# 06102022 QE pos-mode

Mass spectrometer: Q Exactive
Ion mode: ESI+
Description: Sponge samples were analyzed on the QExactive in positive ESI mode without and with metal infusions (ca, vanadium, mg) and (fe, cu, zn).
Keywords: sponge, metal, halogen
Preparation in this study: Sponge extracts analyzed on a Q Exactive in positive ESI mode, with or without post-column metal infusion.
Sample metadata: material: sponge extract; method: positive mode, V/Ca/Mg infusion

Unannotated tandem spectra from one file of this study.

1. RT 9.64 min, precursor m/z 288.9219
|Ion m/z|Height (%)|
|-----|-----|
|80.9479|2|
|82.0267|2|
|84.9597|3|
|90.9767|100|
|124.0872|1|
|166.0975|2|
|196.9017|1|
|206.8863|1|
|206.9219|2|
|214.9108|1|
|220.9347|44|
|224.8964|7|
|224.9324|4|
|242.9066|10|
|242.9508|2|
|260.9246|2|
|288.9219|1|

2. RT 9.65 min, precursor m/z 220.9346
|Ion m/z|Height (%)|
|-----|-----|
|82.0139|2|
|90.9767|100|
|100.0243|5|
|118.0351|11|
|136.0461|3|
|156.9271|2|
|174.9381|8|
|179.9813|12|
|192.9485|5|
|197.9541|2|
|197.9920|17|
|202.9979|1|
|215.9660|1|
|216.0023|5|

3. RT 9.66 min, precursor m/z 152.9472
|Ion m/z|Height (%)|
|-----|-----|
|84.0115|11|
|88.9903|10|
|100.0243|2|
|101.0253|2|
|102.0221|49|
|107.0010|23|
|112.0064|16|
|120.0327|8|
|125.0116|2|
|125.0382|2|
|129.0207|2|
|130.0170|100|
|148.0274|8|

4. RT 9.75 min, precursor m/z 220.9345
|Ion m/z|Height (%)|
|-----|-----|
|82.0140|1|
|90.9767|100|
|100.0246|6|
|118.0352|11|
|136.0461|4|
|156.9280|2|
|174.9382|9|
|179.9814|11|
|192.9488|7|
|197.9530|2|
|197.9923|19|
|202.9980|1|
|215.9662|1|
|216.0027|6|

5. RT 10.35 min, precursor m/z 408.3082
|Ion m/z|Height (%)|
|-----|-----|
|80.9480|4|
|81.0187|75|
|82.9450|1|
|85.1012|2|
|89.0598|9|
|90.9767|8|
|94.0264|32|
|95.0342|2|
|108.0421|8|
|122.0578|7|
|133.0863|4|
|136.0737|11|
|137.0816|2|
|150.0891|15|
|151.0968|2|
|158.9641|3|
|164.1047|16|
|164.9207|9|
|178.1204|16|
|192.1363|14|
|195.1231|4|
|204.9578|2|
|206.1177|2|
|206.1517|16|
|220.1671|5|
|221.1751|23|
|222.1834|2|
|222.8800|2|
|236.1621|15|
|248.1620|10|
|250.1778|100|
|266.1727|30|
|272.9442|2|
|362.3031|4|
|391.3434|2|
|406.2929|4|

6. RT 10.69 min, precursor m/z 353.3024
|Ion m/z|Height (%)|
|-----|-----|
|80.9480|50|
|82.9451|2|
|90.9767|41|
|95.0857|1|
|98.9187|1|
|148.9358|1|
|158.9641|15|
|164.9202|1|
|196.8665|1|
|216.9227|11|
|226.9519|5|
|297.8328|1|
|318.1400|1|
|318.1743|1|
|353.3027|100|

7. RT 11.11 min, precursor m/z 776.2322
|Ion m/z|Height (%)|
|-----|-----|
|75.0265|1|
|80.9479|3|
|90.9763|2|
|91.0574|62|
|114.0734|2|
|149.0452|16|
|167.0555|23|
|193.8873|2|
|216.9238|2|
|221.0844|1|
|223.0637|31|
|225.0429|23|
|227.0222|7|
|239.0952|5|
|262.0751|2|
|266.9984|2|
|268.9781|11|
|281.0506|15|
|283.0305|6|
|285.0099|57|
|297.0827|8|
|299.0619|81|
|303.0208|7|
|324.9864|4|
|341.0181|6|
|342.9971|4|
|344.9753|5|
|355.0700|100|
|359.0286|51|
|371.1019|24|
|373.0806|9|
|415.0375|3|
|429.0889|23|
|445.1207|5|
|486.6504|1|
|667.0443|1|

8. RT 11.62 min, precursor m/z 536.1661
|Ion m/z|Height (%)|
|-----|-----|
|91.0574|11|
|149.0450|21|
|167.0555|25|
|221.0844|4|
|223.0636|5|
|225.0429|5|
|227.0222|1|
|239.0949|7|
|281.0510|20|
|283.0303|7|
|297.0828|1|
|299.0616|100|
|341.0179|1|
|344.9763|14|
|359.0283|8|
|415.0366|12|
|503.1073|4|

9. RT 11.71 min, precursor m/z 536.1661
|Ion m/z|Height (%)|
|-----|-----|
|80.9481|8|
|85.0286|4|
|90.9767|3|
|91.0574|12|
|149.0451|20|
|158.9642|1|
|167.0556|25|
|206.8943|2|
|216.9228|7|
|221.0847|4|
|223.0641|4|
|225.0435|5|
|226.9516|2|
|227.0223|1|
|239.0950|8|
|281.0511|18|
|283.0305|7|
|297.0815|1|
|299.0618|100|
|344.9767|15|
|359.0283|8|
|415.0367|13|
|503.1070|4|

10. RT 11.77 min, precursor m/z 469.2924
|Ion m/z|Height (%)|
|-----|-----|
|80.9480|70|
|82.9451|9|
|89.0597|2|
|90.9767|32|
|128.9539|3|
|131.1638|1|
|148.9363|2|
|158.9640|8|
|164.9204|2|
|196.8659|2|
|206.8943|15|
|216.9229|38|
|218.9206|2|
|226.9516|5|
|264.8521|3|
|272.9454|2|
|274.9434|2|
|313.2140|6|
|318.0641|2|
|318.1207|3|
|318.1542|3|
|332.8428|2|
|343.2246|75|
|441.3003|2|
|451.2852|3|
|469.2926|100|

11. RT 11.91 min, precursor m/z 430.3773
|Ion m/z|Height (%)|
|-----|-----|
|80.9480|28|
|81.0699|2|
|82.9451|5|
|85.1013|2|
|90.9767|60|
|95.0856|3|
|109.1013|2|
|136.0893|3|
|137.0966|4|
|138.9069|2|
|149.0962|4|
|150.0997|2|
|158.9641|49|
|163.1118|7|
|164.0833|30|
|164.1142|5|
|165.0912|100|
|166.0945|21|
|175.1120|3|
|176.1151|2|
|177.0910|4|
|178.0948|2|
|191.1065|4|
|192.1104|2|
|196.8655|5|
|198.8624|3|
|205.1225|12|
|206.1265|3|
|219.1380|2|
|220.1418|2|
|226.9516|54|
|254.8234|2|
|256.8207|4|
|402.3443|1|
|412.3685|2|
|430.3795|84|

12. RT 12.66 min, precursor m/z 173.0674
|Ion m/z|Height (%)|
|-----|-----|
|82.0139|17|
|84.9598|1|
|100.0244|100|
|118.0351|20|
|123.0405|16|
|128.0194|1|
|130.0174|1|
|131.9063|3|
|141.0512|4|

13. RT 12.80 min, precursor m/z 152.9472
|Ion m/z|Height (%)|
|-----|-----|
|82.9334|5|
|84.0115|11|
|88.9903|10|
|100.0245|1|
|101.0254|1|
|102.0220|48|
|107.0010|22|
|112.0064|17|
|118.9546|4|
|119.9626|2|
|120.0327|8|
|125.0116|2|
|125.0382|2|
|129.0206|2|
|130.0170|100|
|141.9706|3|
|142.9782|2|
|147.9574|2|
|148.0274|8|

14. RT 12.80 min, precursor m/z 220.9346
|Ion m/z|Height (%)|
|-----|-----|
|82.0138|3|
|90.9767|100|
|100.0245|9|
|118.0351|9|
|136.0458|3|
|156.9283|2|
|174.9380|11|
|179.9814|27|
|192.9488|8|
|197.9554|3|
|197.9921|25|
|202.9977|2|
|215.9658|1|
|216.0022|4|

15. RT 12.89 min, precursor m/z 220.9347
|Ion m/z|Height (%)|
|-----|-----|
|82.0139|4|
|90.9767|100|
|100.0244|14|
|118.0351|10|
|136.0454|3|
|156.9282|1|
|174.9382|6|
|179.9814|41|
|192.9492|6|
|197.9549|2|
|197.9921|32|
|202.9966|3|
|215.9653|1|
|216.0021|4|

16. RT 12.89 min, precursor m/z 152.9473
|Ion m/z|Height (%)|
|-----|-----|
|82.9334|3|
|84.0115|12|
|88.9903|11|
|100.0243|2|
|101.0252|2|
|102.0220|46|
|107.0010|20|
|112.0064|15|
|118.9546|3|
|120.0328|7|
|125.0118|2|
|125.0378|2|
|129.0205|3|
|130.0170|100|
|141.9707|2|
|142.9782|1|
|147.9572|1|
|148.0275|8|

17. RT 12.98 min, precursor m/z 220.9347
|Ion m/z|Height (%)|
|-----|-----|
|82.0139|5|
|90.9767|100|
|100.0244|17|
|118.0351|11|
|136.0459|2|
|156.9280|1|
|174.9375|4|
|179.9813|52|
|192.9489|3|
|197.9544|1|
|197.9921|38|
|202.9069|2|
|202.9974|4|
|216.0024|5|

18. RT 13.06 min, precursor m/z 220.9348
|Ion m/z|Height (%)|
|-----|-----|
|82.0140|6|
|90.9767|100|
|100.0245|15|
|118.0351|11|
|136.0459|2|
|174.9381|4|
|179.9814|50|
|192.9493|4|
|197.9922|42|
|202.9077|2|
|202.9975|4|
|216.0025|4|

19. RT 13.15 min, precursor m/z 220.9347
|Ion m/z|Height (%)|
|-----|-----|
|82.0139|5|
|90.9767|100|
|100.0244|20|
|118.0351|11|
|136.0460|2|
|161.9706|1|
|174.9374|4|
|179.9813|61|
|192.9232|1|
|192.9483|3|
|197.9921|45|
|202.9078|3|
|202.9973|6|
|216.0022|4|

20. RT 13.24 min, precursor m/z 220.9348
|Ion m/z|Height (%)|
|-----|-----|
|82.0140|6|
|90.9767|100|
|100.0244|18|
|118.0351|8|
|136.0459|1|
|156.9286|1|
|174.9376|4|
|179.9813|54|
|192.9227|1|
|192.9485|3|
|197.9921|40|
|202.9076|5|
|202.9976|4|
|216.0021|3|

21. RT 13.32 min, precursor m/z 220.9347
|Ion m/z|Height (%)|
|-----|-----|
|82.0140|6|
|90.9767|100|
|100.0244|19|
|118.0351|9|
|136.0460|2|
|174.9382|4|
|179.9813|58|
|192.9232|2|
|192.9497|4|
|197.9921|41|
|202.9074|5|
|202.9973|6|
|216.0020|3|

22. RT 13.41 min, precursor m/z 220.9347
|Ion m/z|Height (%)|
|-----|-----|
|82.0139|6|
|90.9767|100|
|100.0244|19|
|118.0350|7|
|136.0461|2|
|174.9385|4|
|179.9813|57|
|192.9233|1|
|192.9490|3|
|197.9921|40|
|202.9070|3|
|202.9976|4|
|216.0023|3|

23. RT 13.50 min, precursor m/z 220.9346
|Ion m/z|Height (%)|
|-----|-----|
|82.0139|7|
|90.9767|100|
|100.0244|21|
|118.0351|9|
|136.0459|1|
|161.9706|1|
|174.9378|4|
|179.9813|60|
|192.9224|1|
|192.9485|3|
|197.9921|44|
|202.9067|3|
|202.9975|5|
|216.0021|3|

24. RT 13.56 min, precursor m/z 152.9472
|Ion m/z|Height (%)|
|-----|-----|
|82.9334|2|
|84.0114|11|
|88.9903|11|
|100.0245|2|
|101.0253|2|
|102.0220|49|
|107.0009|22|
|112.0063|17|
|118.9545|2|
|120.0327|8|
|125.0116|2|
|125.0382|1|
|129.0209|2|
|130.0170|100|
|142.9779|1|
|148.0273|8|

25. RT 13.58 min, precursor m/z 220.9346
|Ion m/z|Height (%)|
|-----|-----|
|82.0139|6|
|90.9767|100|
|100.0244|19|
|118.0350|7|
|136.0460|1|
|174.9378|4|
|179.9813|58|
|192.9231|1|
|192.9483|3|
|197.9920|41|
|202.9066|4|
|202.9973|5|
|216.0026|3|

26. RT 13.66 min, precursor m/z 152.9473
|Ion m/z|Height (%)|
|-----|-----|
|82.9334|1|
|84.0115|11|
|88.9903|12|
|100.0244|1|
|101.0250|2|
|102.0220|50|
|106.0042|1|
|107.0010|22|
|112.0064|16|
|118.9547|2|
|120.0326|7|
|125.0116|2|
|125.0381|1|
|129.0205|3|
|130.0170|100|
|148.0274|9|

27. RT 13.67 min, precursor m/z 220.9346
|Ion m/z|Height (%)|
|-----|-----|
|82.0139|6|
|90.9766|100|
|100.0244|20|
|118.0350|7|
|136.0457|2|
|156.9280|1|
|174.9382|4|
|179.9813|56|
|192.9484|3|
|197.9544|1|
|197.9920|40|
|202.9068|3|
|202.9974|5|
|216.0020|3|

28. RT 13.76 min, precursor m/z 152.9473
|Ion m/z|Height (%)|
|-----|-----|
|82.9335|1|
|84.0115|12|
|88.9903|11|
|100.0245|2|
|101.0256|1|
|102.0221|48|
|107.0010|22|
|112.0064|16|
|118.9545|1|
|120.0327|7|
|125.0118|2|
|129.0205|2|
|130.0171|100|
|141.9704|1|
|148.0275|7|

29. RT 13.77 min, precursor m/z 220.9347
|Ion m/z|Height (%)|
|-----|-----|
|82.0139|6|
|90.9767|100|
|100.0244|18|
|118.0352|7|
|136.0462|2|
|174.9378|4|
|179.9814|52|
|192.9491|3|
|197.9922|38|
|202.9070|3|
|202.9971|5|
|216.0028|3|

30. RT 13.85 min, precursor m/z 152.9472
|Ion m/z|Height (%)|
|-----|-----|
|82.9334|2|
|84.0114|12|
|88.9903|11|
|100.0245|1|
|101.0257|1|
|102.0220|51|
|107.0009|22|
|112.0063|15|
|118.9546|1|
|120.0327|7|
|125.0117|2|
|125.0381|2|
|129.0206|2|
|130.0170|100|
|148.0274|9|

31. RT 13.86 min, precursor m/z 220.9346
|Ion m/z|Height (%)|
|-----|-----|
|82.0138|6|
|90.9767|100|
|100.0243|18|
|118.0350|7|
|136.0460|2|
|161.9707|1|
|174.9378|4|
|179.9813|56|
|192.9487|3|
|197.9545|1|
|197.9920|41|
|202.9068|3|
|202.9973|5|
|216.0018|4|

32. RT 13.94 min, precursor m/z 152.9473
|Ion m/z|Height (%)|
|-----|-----|
|82.9334|2|
|84.0115|10|
|88.9903|10|
|100.0245|2|
|101.0254|1|
|102.0220|51|
|107.0010|23|
|112.0064|15|
|118.9548|1|
|120.0327|8|
|125.0118|2|
|125.0381|1|
|129.0206|2|
|130.0170|100|
|141.9704|1|
|148.0275|9|

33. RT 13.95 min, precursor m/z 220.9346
|Ion m/z|Height (%)|
|-----|-----|
|82.0139|6|
|90.9767|100|
|100.0244|19|
|118.0352|7|
|136.0458|2|
|174.9378|4|
|179.9813|58|
|192.9491|3|
|197.9541|1|
|197.9921|41|
|202.9072|3|
|202.9971|5|
|216.0023|3|

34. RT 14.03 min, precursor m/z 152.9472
|Ion m/z|Height (%)|
|-----|-----|
|82.9337|1|
|84.0115|11|
|88.9903|11|
|100.0245|2|
|101.0252|2|
|102.0220|49|
|106.0045|1|
|107.0010|22|
|112.0064|15|
|118.9546|1|
|120.0327|7|
|125.0115|2|
|125.0381|1|
|129.0206|3|
|130.0170|100|
|148.0274|8|

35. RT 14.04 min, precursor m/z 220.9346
|Ion m/z|Height (%)|
|-----|-----|
|82.0139|5|
|90.9767|100|
|100.0244|18|
|118.0350|7|
|136.0461|1|
|156.9279|1|
|174.9375|3|
|179.9814|52|
|192.9228|1|
|192.9489|3|
|197.9921|40|
|202.9070|3|
|202.9971|4|
|216.0027|3|

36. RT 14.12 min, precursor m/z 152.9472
|Ion m/z|Height (%)|
|-----|-----|
|82.9335|1|
|84.0115|11|
|88.9903|11|
|100.0243|2|
|101.0252|2|
|102.0220|51|
|106.0043|1|
|107.0010|23|
|112.0064|14|
|118.9544|1|
|120.0327|9|
|125.0119|2|
|125.0384|1|
|129.0205|3|
|130.0170|100|
|148.0275|10|

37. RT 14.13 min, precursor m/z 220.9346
|Ion m/z|Height (%)|
|-----|-----|
|82.0139|6|
|90.9766|100|
|100.0244|18|
|118.0350|8|
|136.0458|2|
|174.9377|4|
|179.9812|55|
|192.9486|4|
|197.9544|1|
|197.9919|39|
|202.9069|3|
|202.9974|5|
|216.0021|3|

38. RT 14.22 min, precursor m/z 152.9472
|Ion m/z|Height (%)|
|-----|-----|
|82.9334|2|
|84.0115|11|
|88.9903|11|
|100.0245|1|
|101.0253|1|
|102.0220|47|
|106.0041|1|
|107.0010|21|
|112.0064|16|
|118.9544|1|
|120.0326|7|
|125.0116|2|
|125.0384|2|
|129.0204|3|
|130.0170|100|
|148.0274|7|

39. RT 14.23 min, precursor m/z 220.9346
|Ion m/z|Height (%)|
|-----|-----|
|82.0139|5|
|90.9767|100|
|100.0244|18|
|118.0350|7|
|136.0457|1|
|174.9377|4|
|179.9814|51|
|192.9226|1|
|192.9492|4|
|197.9921|39|
|202.9079|3|
|202.9975|5|
|216.0027|4|

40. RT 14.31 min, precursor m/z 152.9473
|Ion m/z|Height (%)|
|-----|-----|
|82.9334|1|
|84.0115|12|
|88.9903|11|
|100.0243|1|
|101.0255|1|
|102.0220|49|
|107.0010|22|
|112.0064|17|
|118.9545|1|
|120.0327|7|
|125.0116|2|
|125.0381|1|
|129.0205|3|
|130.0171|100|
|148.0275|7|
